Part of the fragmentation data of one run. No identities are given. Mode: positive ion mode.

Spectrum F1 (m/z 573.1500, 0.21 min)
210.1908/0.037
228.1232/0.044
233.2035/0.049
404.2330/0.077
451.2168/0.067
459.1865/0.035
490.1960/0.069
498.1797/0.036
512.2591/0.050
526.3024/0.036
528.2377/0.047
529.2822/0.037
536.3539/0.073
537.2003/0.048
554.2928/1.000
555.2545/0.361
556.2900/0.042
563.4050/0.123

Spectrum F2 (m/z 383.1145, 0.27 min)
203.0259/0.167
211.0211/0.136
221.0864/0.138
251.0803/0.137
268.1378/0.157
270.1295/0.154
311.0725/0.287
323.1814/0.187
336.3811/0.151
337.1449/0.205
339.2010/0.158
350.2900/0.152
351.1917/0.179
355.1459/0.389
364.4071/0.495
365.1850/1.000
366.1490/0.322
373.8530/0.953

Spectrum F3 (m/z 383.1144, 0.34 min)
221.0838/0.131
254.1104/0.120
268.0892/0.144
309.2856/0.124
311.0914/0.123
323.1549/0.204
335.2284/0.138
336.3776/0.220
337.2057/0.232
339.1710/0.303
347.1238/0.124
350.3008/0.263
351.2202/0.126
355.0959/0.598
364.4085/0.578
365.1868/0.965
366.1595/0.382
373.7652/1.000

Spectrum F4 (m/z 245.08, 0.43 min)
83.9535/0.080
85.9973/0.704
128.9857/0.223
132.0921/0.070
147.0839/0.077
148.0176/0.074
171.0034/0.089
181.0939/0.080
185.0545/0.133
199.1340/0.232
200.0111/0.099
213.1721/0.128
217.1436/0.226
221.7848/0.093
226.1047/0.499
227.0602/1.000
228.1611/0.159
235.8270/0.343

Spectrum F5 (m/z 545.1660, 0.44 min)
382.3838/0.090
398.1227/0.122
425.2565/0.131
432.0156/0.101
484.3131/0.099
485.2003/0.113
499.1464/0.107
500.1221/0.131
501.3260/0.144
509.2324/0.179
512.3210/0.093
513.2281/0.119
516.3281/0.116
526.1830/0.608
527.2269/1.000
528.2755/0.270
535.4417/0.197
536.5048/0.218

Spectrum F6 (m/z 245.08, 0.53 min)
85.8926/1.000
129.0313/0.140
130.0159/0.051
132.1129/0.089
134.0522/0.059
148.0953/0.091
183.1561/0.053
185.1404/0.166
199.1451/0.257
209.1503/0.175
216.9843/0.279
226.1326/0.393
227.1189/0.844
228.1012/0.108
229.1703/0.057
235.1876/0.116
236.1225/0.195
236.8002/0.108

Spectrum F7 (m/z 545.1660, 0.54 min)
381.2386/0.095
389.1579/0.179
397.2590/0.097
398.1395/0.117
416.3031/0.129
425.2603/0.100
431.2840/0.101
455.0779/0.113
482.2676/0.125
485.1722/0.128
500.2845/0.114
501.1781/0.100
502.9714/0.096
509.3551/0.105
526.1893/1.000
527.2120/0.812
528.2888/0.129
535.4198/0.354

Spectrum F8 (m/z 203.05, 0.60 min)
86.0760/0.357
88.0034/0.046
106.8874/0.042
112.9758/0.182
116.0207/0.190
129.0208/0.179
132.0093/0.271
142.9171/0.466
156.9910/0.413
158.0643/0.185
161.1348/0.048
167.1143/0.097
171.0847/0.132
172.0244/0.052
174.9969/0.172
185.0707/1.000
186.1674/0.059
193.8045/0.216

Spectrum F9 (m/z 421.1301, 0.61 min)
146.8570/0.158
173.0664/0.064
201.0848/0.051
202.9016/0.073
221.0697/0.066
316.1376/0.042
321.0828/1.000
375.1851/0.056
376.2091/0.046
377.1353/0.065
385.1138/0.055
389.2506/0.054
398.3987/0.042
402.1819/0.284
403.1432/0.292
404.1931/0.076
411.5025/0.314
412.4183/0.133

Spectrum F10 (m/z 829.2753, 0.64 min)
597.2267/0.065
613.3021/0.061
640.2709/0.082
641.4706/0.068
654.3497/0.088
723.3206/0.065
730.3767/0.069
767.4884/0.089
783.3568/0.075
784.3732/0.182
785.3364/0.132
786.2489/0.078
792.1569/0.110
797.4097/0.091
801.4784/0.061
810.3439/1.000
811.3009/0.739
812.3273/0.121

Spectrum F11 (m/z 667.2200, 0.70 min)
507.3076/0.222
547.2640/0.108
549.2457/0.111
551.1340/0.116
604.3529/0.108
608.6554/0.108
621.1324/0.111
622.2061/0.136
623.3240/0.094
630.1322/0.147
634.5997/0.276
635.4380/0.287
639.3864/0.142
648.2126/1.000
649.2507/0.589
650.2792/0.163
657.2324/0.173
657.9551/0.195

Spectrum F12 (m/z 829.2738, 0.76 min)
600.3168/0.082
640.3664/0.138
654.3852/0.076
666.3499/0.091
709.2559/0.075
713.2809/0.110
714.2067/0.096
783.6998/0.099
784.4104/0.229
785.2913/0.151
792.2440/0.127
793.1716/0.129
796.4602/0.114
797.5347/0.090
810.3499/1.000
811.3051/0.905
812.2289/0.187
819.4182/0.077

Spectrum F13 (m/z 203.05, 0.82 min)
70.0010/0.203
72.9211/0.090
86.0287/0.467
116.0382/0.290
116.9265/0.085
129.0204/0.297
132.0183/0.494
143.0427/0.440
146.9323/0.135
156.9777/0.540
158.0374/0.135
158.9303/0.180
161.0850/0.079
170.8593/0.211
172.0439/0.082
175.0026/0.286
185.0132/1.000
194.1024/0.446

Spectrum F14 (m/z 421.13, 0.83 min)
146.8815/0.144
173.0337/0.073
201.0531/0.058
202.8406/0.071
220.9130/0.057
240.1353/0.044
316.0974/0.046
321.0687/1.000
375.1910/0.065
376.1518/0.051
377.1754/0.061
385.1098/0.045
389.2004/0.066
402.1887/0.280
403.1536/0.343
404.1925/0.063
411.4700/0.304
412.3794/0.172

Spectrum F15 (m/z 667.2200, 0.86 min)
504.3053/0.103
507.2608/0.278
537.2126/0.113
551.2438/0.102
598.9907/0.094
608.4357/0.101
609.2379/0.111
621.3198/0.111
622.2341/0.170
630.2604/0.167
634.2902/0.212
635.3412/0.288
636.2410/0.096
638.3883/0.098
639.3703/0.126
648.2166/1.000
649.2438/0.634
657.4929/0.388

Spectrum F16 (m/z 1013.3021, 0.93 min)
347.0858/0.067
509.1413/0.256
510.2527/0.043
527.1700/0.197
629.1658/0.056
671.1829/0.360
672.2101/0.079
689.1842/0.591
690.1750/0.132
791.2051/0.064
833.2017/0.493
834.1721/0.139
851.2031/0.882
852.2679/0.240
893.2410/0.080
953.2153/1.000
954.2010/0.349
995.2015/0.094

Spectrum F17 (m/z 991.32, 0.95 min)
762.3136/0.188
810.5027/0.159
833.2913/0.136
882.5444/0.165
883.6632/0.126
901.3497/0.120
909.2050/0.123
918.1633/0.119
929.8114/0.106
942.3433/0.122
946.2501/0.177
947.5641/0.200
954.1829/0.188
955.4153/0.205
958.4023/0.190
972.2484/1.000
973.2955/0.916
974.2319/0.476

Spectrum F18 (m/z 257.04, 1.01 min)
88.0724/0.114
102.0360/0.066
128.9324/0.067
184.0416/0.092
196.1998/0.084
197.1397/0.153
199.0879/0.072
200.2466/0.062
210.0732/0.064
211.0386/0.087
214.2450/0.053
220.9269/0.051
224.0913/0.069
233.8062/0.063
238.1765/0.243
239.0988/1.000
240.1555/0.235
248.2498/0.208

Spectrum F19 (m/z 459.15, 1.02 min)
229.0854/0.219
230.0883/0.153
231.0926/0.167
244.1426/0.268
245.0886/0.598
246.0955/0.155
327.1039/0.127
340.1431/0.147
366.0790/0.153
384.1700/0.200
385.1734/0.199
414.2044/0.130
415.3340/0.201
440.1717/0.875
441.1360/1.000
442.1589/0.339
449.4595/0.691
450.4423/0.480

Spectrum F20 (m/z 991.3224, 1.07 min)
811.1145/0.116
829.2295/0.110
830.3632/0.118
862.1166/0.097
889.1249/0.097
893.4604/0.110
909.4261/0.090
910.3304/0.088
916.1923/0.141
946.4491/0.205
947.4991/0.132
954.1969/0.104
955.2101/0.133
959.4630/0.150
964.4738/0.126
972.3141/0.913
973.3296/1.000
974.3816/0.234

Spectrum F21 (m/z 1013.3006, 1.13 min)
347.0634/0.065
509.1169/0.281
510.2804/0.042
527.1687/0.212
629.1791/0.058
671.1812/0.397
672.1663/0.095
689.1903/0.636
690.2078/0.134
791.2356/0.063
833.1957/0.494
834.1940/0.154
851.1947/0.900
852.1912/0.261
893.1981/0.093
953.1974/1.000
954.2010/0.386
995.1686/0.122

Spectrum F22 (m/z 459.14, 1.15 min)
229.1191/0.194
230.1248/0.184
231.0616/0.170
244.1349/0.275
245.0833/0.348
246.1100/0.187
340.1313/0.167
343.2489/0.129
366.1367/0.187
384.1457/0.217
385.0812/0.178
414.2345/0.162
415.2039/0.155
440.1768/0.983
441.1426/1.000
442.2363/0.325
449.4961/0.756
450.3850/0.359

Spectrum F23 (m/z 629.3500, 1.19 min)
347.1843/0.153
467.1106/0.499
481.2176/0.118
482.1408/0.134
509.2333/0.293
513.1890/0.099
515.2086/0.113
539.2338/0.115
569.1436/0.404
570.2145/0.163
571.1813/0.099
584.3517/0.169
585.2914/0.121
592.2714/0.100
593.1799/0.132
610.3140/1.000
611.2011/0.671
619.4940/0.444

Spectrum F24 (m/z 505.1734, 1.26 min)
283.0654/0.134
331.2586/0.324
349.2686/0.150
373.2788/0.238
375.1663/0.149
376.1447/0.145
385.3008/0.226
389.1675/0.125
391.2716/0.223
445.2322/0.141
459.2681/0.135
460.2724/0.359
461.3569/0.141
469.1679/0.128
486.2501/1.000
487.2057/0.965
488.1171/0.189
496.4351/0.199

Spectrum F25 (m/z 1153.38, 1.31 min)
355.7500/0.211
455.5133/0.160
698.1702/0.150
781.4921/0.151
829.5316/0.246
859.7316/0.162
868.8962/0.189
933.4971/0.242
962.7649/0.182
979.4962/0.187
1020.7439/0.227
1095.2451/0.276
1110.3395/0.201
1113.7211/0.218
1121.9427/0.172
1135.4606/1.000
1136.2969/0.535
1138.8430/0.242

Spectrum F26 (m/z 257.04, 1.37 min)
87.9441/0.161
102.0629/0.083
129.0094/0.058
184.0183/0.086
196.0927/0.069
197.0738/0.179
199.0667/0.077
199.8961/0.059
210.1909/0.124
211.0683/0.076
213.1184/0.083
215.0904/0.057
224.1798/0.059
233.9157/0.083
238.0110/0.244
239.0462/1.000
240.1189/0.281
247.8463/0.417

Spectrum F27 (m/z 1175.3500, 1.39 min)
509.1317/0.123
527.2401/0.050
629.1833/0.030
671.2595/0.230
689.1923/0.257
791.2645/0.051
833.1858/0.283
851.2015/0.514
953.2048/0.057
995.2100/0.394
1013.2025/0.723
1055.1976/0.102
1115.2104/1.000
1157.2067/0.091

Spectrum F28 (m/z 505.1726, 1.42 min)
331.1446/0.283
339.3462/0.153
349.2709/0.153
373.2075/0.261
375.1955/0.167
391.1365/0.271
417.3614/0.201
442.4927/0.129
459.3179/0.162
460.2512/0.181
461.1179/0.203
469.2239/0.131
472.2899/0.197
473.3381/0.206
486.2325/0.682
487.1859/1.000
487.9286/0.154
495.5811/0.399

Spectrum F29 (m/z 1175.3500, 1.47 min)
509.1479/0.119
527.2221/0.060
671.2293/0.228
689.1699/0.252
791.2847/0.053
833.2061/0.297
851.2057/0.514
953.2382/0.065
995.2019/0.385
1013.1975/0.688
1055.3010/0.086
1115.2079/1.000
1157.1868/0.081

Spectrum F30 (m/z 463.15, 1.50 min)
248.0600/0.090
316.1669/0.088
337.2695/0.090
343.1606/0.154
347.1080/0.108
353.2290/0.566
418.1528/0.133
419.2147/0.115
426.1157/0.098
427.1406/0.107
431.2570/0.124
440.4678/0.092
444.1956/1.000
445.1221/0.746
446.1713/0.133
450.4905/0.153
453.4545/0.576
454.3505/0.181

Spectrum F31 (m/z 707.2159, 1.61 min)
504.2332/0.184
507.2669/0.399
547.2684/0.401
565.4922/0.127
587.4487/0.293
591.4661/0.219
619.3873/0.144
647.2039/0.121
648.5438/0.185
662.4087/0.216
663.3574/0.200
671.2079/0.150
674.2340/0.182
675.4551/0.502
688.3127/1.000
689.2926/0.680
690.2427/0.126
697.5645/0.187

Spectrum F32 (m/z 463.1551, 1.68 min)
248.0970/0.083
300.1202/0.079
337.2928/0.081
343.1293/0.112
347.1345/0.106
353.2460/0.481
418.2087/0.127
419.1478/0.117
426.2103/0.109
427.2115/0.122
431.1950/0.098
444.2209/1.000
445.1693/0.635
446.2504/0.092
450.5199/0.122
453.1710/0.260
453.7807/0.260
454.4394/0.132

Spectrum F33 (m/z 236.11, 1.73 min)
80.9390/0.111
84.1022/0.172
150.9542/0.109
163.0180/0.466
167.0198/0.399
176.1750/0.152
177.7860/0.110
180.1375/0.231
190.1707/0.465
190.9751/0.175
191.9507/0.461
194.0842/0.135
204.1557/0.112
208.1741/0.429
218.0986/1.000
218.8856/0.261
220.8423/0.160
226.8592/0.875

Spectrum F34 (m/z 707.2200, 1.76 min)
419.0901/0.113
507.2617/0.496
545.2863/0.121
547.3357/0.321
559.3642/0.147
587.3785/0.185
591.2604/0.159
619.2994/0.123
645.3365/0.141
662.3164/0.149
663.4001/0.163
670.1144/0.160
674.4249/0.156
675.3356/0.430
679.3819/0.114
688.2999/1.000
689.2897/0.717
697.4027/0.130

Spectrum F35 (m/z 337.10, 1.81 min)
129.0346/0.112
173.0237/0.133
175.1533/0.176
194.1408/0.127
206.0780/0.154
208.1958/0.113
217.0386/0.214
257.0872/0.235
272.1414/0.139
277.1076/0.178
291.1418/0.130
301.0976/0.146
305.1975/0.112
318.3539/0.470
319.1534/1.000
320.1072/0.144
328.1534/0.337
328.8113/0.128

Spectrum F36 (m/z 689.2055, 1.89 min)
347.1813/0.247
348.2114/0.030
365.2014/0.236
467.2509/0.035
509.2915/0.958
510.2200/0.136
527.3082/1.000
528.1984/0.163
569.1851/0.034
629.2255/0.808
630.1586/0.167
671.1621/0.116
672.1461/0.033

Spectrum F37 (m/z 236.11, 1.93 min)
111.0486/0.313
153.0148/0.199
161.8677/0.252
163.0549/0.678
166.0050/0.266
167.1501/0.426
180.1507/0.846
190.1509/0.929
191.0261/0.384
192.1523/0.458
194.0127/0.313
200.0018/0.375
208.0818/1.000
218.0184/0.960
219.1579/0.336
221.0998/0.403
227.8176/0.202
230.1680/0.273

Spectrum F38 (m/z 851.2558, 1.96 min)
347.0830/0.134
365.1296/0.054
467.1316/0.044
509.1320/0.474
510.1699/0.083
527.1762/0.609
528.1497/0.112
629.1826/0.053
671.1836/0.637
672.1760/0.169
689.1598/0.955
690.1924/0.242
731.1578/0.045
791.1880/1.000
792.1676/0.302
833.1799/0.119
834.1219/0.044

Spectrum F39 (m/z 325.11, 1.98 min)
166.0891/0.114
226.1473/0.090
252.1866/0.133
265.1105/0.112
267.0951/0.096
279.1173/0.492
281.1304/0.193
287.1230/0.135
288.9991/0.135
292.2024/0.130
293.0929/0.218
295.1920/0.134
297.0067/0.164
307.1172/1.000
308.1080/0.372
315.8983/0.682
316.7560/0.129
319.1821/0.146

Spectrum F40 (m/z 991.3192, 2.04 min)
324.9989/0.143
486.6945/0.218
648.8749/0.275
668.3619/0.162
805.4377/0.138
810.6326/0.501
828.6252/0.173
829.2672/0.198
830.2139/0.225
893.3546/0.225
947.2570/0.191
955.2041/0.136
959.2971/0.135
960.5837/0.135
972.7220/0.156
973.4398/0.817
974.2709/1.000
975.2961/0.322

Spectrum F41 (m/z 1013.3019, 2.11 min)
347.1044/0.056
509.1190/0.242
527.1699/0.208
671.1838/0.374
672.1693/0.104
689.1887/0.583
690.2036/0.154
791.1848/0.059
833.2076/0.458
834.1852/0.157
851.2074/0.823
852.2158/0.274
853.1769/0.070
893.1938/0.071
953.2034/1.000
954.1986/0.363
955.2206/0.123
995.1898/0.096

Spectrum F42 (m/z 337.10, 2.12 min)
173.1641/0.121
175.1243/0.195
194.0325/0.122
206.0406/0.138
217.2061/0.145
220.1199/0.121
257.1758/0.403
276.9537/0.162
278.1056/0.076
279.9565/0.184
291.1995/0.142
301.1079/0.149
305.2609/0.095
318.3870/0.360
319.1349/1.000
320.1567/0.103
328.3228/0.427
330.6958/0.091

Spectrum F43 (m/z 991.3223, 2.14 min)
486.7650/0.207
648.7751/0.329
668.2930/0.113
749.1393/0.113
810.9666/0.335
829.3933/0.218
830.3170/0.253
893.1831/0.201
910.4734/0.179
931.7211/0.109
935.4377/0.168
946.5610/0.130
947.4302/0.163
956.1849/0.117
959.8021/0.139
973.3593/1.000
974.2948/0.552
975.3861/0.280

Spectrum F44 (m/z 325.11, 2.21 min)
165.9967/0.095
212.0440/0.117
226.0636/0.116
251.1704/0.099
265.1624/0.088
267.1921/0.129
278.1673/0.110
279.1482/0.351
281.1054/0.239
287.0195/0.163
293.1209/0.134
296.3321/0.105
297.1665/0.153
306.9539/1.000
308.0742/0.229
308.9431/0.115
316.2305/0.326
318.7982/0.162

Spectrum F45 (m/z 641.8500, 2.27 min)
479.1913/0.096
495.1894/0.082
513.2670/0.098
521.3016/0.084
526.2871/0.125
528.2991/0.089
569.2466/0.091
581.1582/0.127
583.3197/0.407
584.3134/0.086
595.2706/0.123
597.3621/0.238
605.2294/0.218
609.2548/0.132
623.2380/1.000
624.2846/0.339
631.7018/0.187
632.3439/0.165

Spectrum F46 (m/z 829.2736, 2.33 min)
603.2364/0.137
682.2390/0.119
683.3307/0.121
749.0155/0.156
768.3053/0.103
784.7526/0.152
785.4731/0.184
786.3478/0.141
787.1785/0.106
793.2375/0.120
794.2222/0.151
797.3462/0.150
798.2113/0.111
802.9391/0.101
811.3622/1.000
812.3405/0.639
813.3020/0.226
820.4314/0.098

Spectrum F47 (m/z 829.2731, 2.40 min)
587.1731/0.139
603.0524/0.187
644.2323/0.130
667.4787/0.105
668.2734/0.137
682.2387/0.091
701.4404/0.102
749.2830/0.130
785.3501/0.347
786.3560/0.143
787.5756/0.093
793.4579/0.091
794.4630/0.141
797.1678/0.101
798.3110/0.169
811.3036/1.000
812.2913/0.891
813.3940/0.161

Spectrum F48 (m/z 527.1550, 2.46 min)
347.1938/1.000
348.1355/0.113
365.1774/0.948
366.1187/0.114
467.1279/0.448
468.1100/0.101
509.1166/0.186
510.1180/0.048

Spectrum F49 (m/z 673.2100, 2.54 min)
331.1952/0.073
347.0389/0.251
348.0624/0.229
349.1700/0.077
493.2030/0.100
508.3913/0.052
509.1173/0.330
510.1309/1.000
511.1436/0.310
521.9681/0.057
613.2990/0.054
628.2445/0.058
629.3180/0.052
636.3067/0.064
654.2623/0.322
655.2166/0.215
663.1331/0.071
663.9454/0.073

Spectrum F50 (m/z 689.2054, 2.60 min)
347.1727/0.216
365.1749/0.204
509.2397/0.822
510.1963/0.130
527.3165/1.000
528.1691/0.155
629.1913/0.656
630.1827/0.136
671.1510/0.104
672.1617/0.032

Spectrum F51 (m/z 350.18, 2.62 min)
129.0095/0.160
210.0446/0.198
227.1356/0.145
230.0391/0.144
276.1932/0.122
288.0990/0.212
289.0110/0.118
290.0541/0.161
291.0899/0.119
292.8635/0.135
304.1567/0.390
305.1391/0.314
306.0831/0.298
314.1550/0.130
331.2883/0.508
332.1584/1.000
333.0594/0.219
341.3450/0.570

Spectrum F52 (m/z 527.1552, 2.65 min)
185.0016/0.035
305.1297/0.031
347.1569/1.000
348.1261/0.125
365.1912/0.986
366.2369/0.122
467.1333/0.597
468.0874/0.117
509.1078/0.227
510.1998/0.059

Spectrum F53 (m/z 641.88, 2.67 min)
478.9440/0.152
513.1676/0.121
521.0736/0.110
526.2559/0.113
569.4146/0.119
581.2175/0.145
583.3351/0.417
584.3148/0.133
595.2118/0.192
597.2794/0.267
605.3046/0.367
609.2216/0.257
619.1049/0.111
622.5637/0.116
623.3078/1.000
624.3927/0.455
632.0570/0.407
633.0696/0.171

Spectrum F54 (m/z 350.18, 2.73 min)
129.0606/0.139
186.9817/0.101
210.1392/0.142
230.0512/0.152
283.8953/0.098
288.1229/0.165
293.7981/0.095
303.1904/0.129
304.1761/0.294
305.2900/0.205
306.0829/0.245
314.0854/0.108
318.1533/0.096
331.1342/0.337
332.1047/1.000
333.0899/0.121
337.7783/0.097
341.3846/0.361

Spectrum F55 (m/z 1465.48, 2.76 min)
648.9323/0.423
822.0957/0.369
973.9268/0.450
995.3218/0.335
1105.6410/0.359
1222.1360/0.365
1227.7004/0.642
1277.3662/0.498
1297.0182/0.368
1298.6675/0.356
1302.7281/1.000
1320.9150/0.575
1357.4700/0.307
1383.6891/0.606
1384.6605/0.332
1425.0466/0.321
1435.2686/0.304
1446.5695/0.585

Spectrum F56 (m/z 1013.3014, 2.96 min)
347.1562/0.058
509.1290/0.249
510.1718/0.059
527.1906/0.202
671.1975/0.367
672.1746/0.103
689.1908/0.606
690.2058/0.166
833.1997/0.479
834.1763/0.154
851.1787/0.834
852.2025/0.306
853.1998/0.063
893.1848/0.077
953.1819/1.000
954.1915/0.385
955.2577/0.111
995.1801/0.102

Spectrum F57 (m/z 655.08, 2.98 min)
509.1413/0.113
510.1987/0.166
539.1747/0.096
549.2201/0.090
595.2665/0.094
596.4255/0.204
597.2372/0.128
609.2209/0.100
610.3135/0.255
611.2221/0.115
618.2828/0.111
619.2031/0.081
622.2367/0.185
636.2384/1.000
637.2773/0.461
638.4594/0.088
645.0801/0.327
646.0253/0.105

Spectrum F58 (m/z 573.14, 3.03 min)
233.0065/0.098
346.0559/0.114
381.1563/0.097
444.1723/0.083
451.1619/0.263
457.1930/0.080
459.3363/0.091
510.4374/0.080
512.2930/0.109
528.2653/0.137
529.2153/0.098
536.2292/0.102
537.1696/0.093
540.3655/0.116
554.2223/1.000
555.2409/0.849
563.3647/0.146
564.3596/0.077

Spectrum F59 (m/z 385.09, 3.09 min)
156.0406/0.250
251.1156/0.352
252.0933/0.319
253.0038/0.271
272.9778/0.205
286.1448/0.385
287.2064/0.672
294.9267/0.222
298.2585/0.228
325.1780/0.339
339.2075/0.233
341.2013/0.232
349.1997/0.305
366.2759/0.900
367.1507/1.000
368.1898/0.478
376.3540/0.521
378.3471/0.220

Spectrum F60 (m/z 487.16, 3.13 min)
268.1609/0.183
355.2130/0.210
367.0193/0.154
373.1635/0.334
397.0465/0.157
399.1858/0.149
415.2498/0.197
442.3380/0.219
443.3672/0.257
450.3426/0.135
451.1869/0.149
455.4618/0.139
468.2480/0.803
469.2235/1.000
470.3448/0.279
475.5541/0.160
477.3996/0.442
478.4919/0.239

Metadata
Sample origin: Ralstonia solanacearum
Acquired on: LTQ FT
Run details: strain: GMI1000; treatment: monoculture (grown alone); extract: acetonitrile:water
Project: Peanut Pathogen Interactions
Keywords: Peanuts, Interactions
Repository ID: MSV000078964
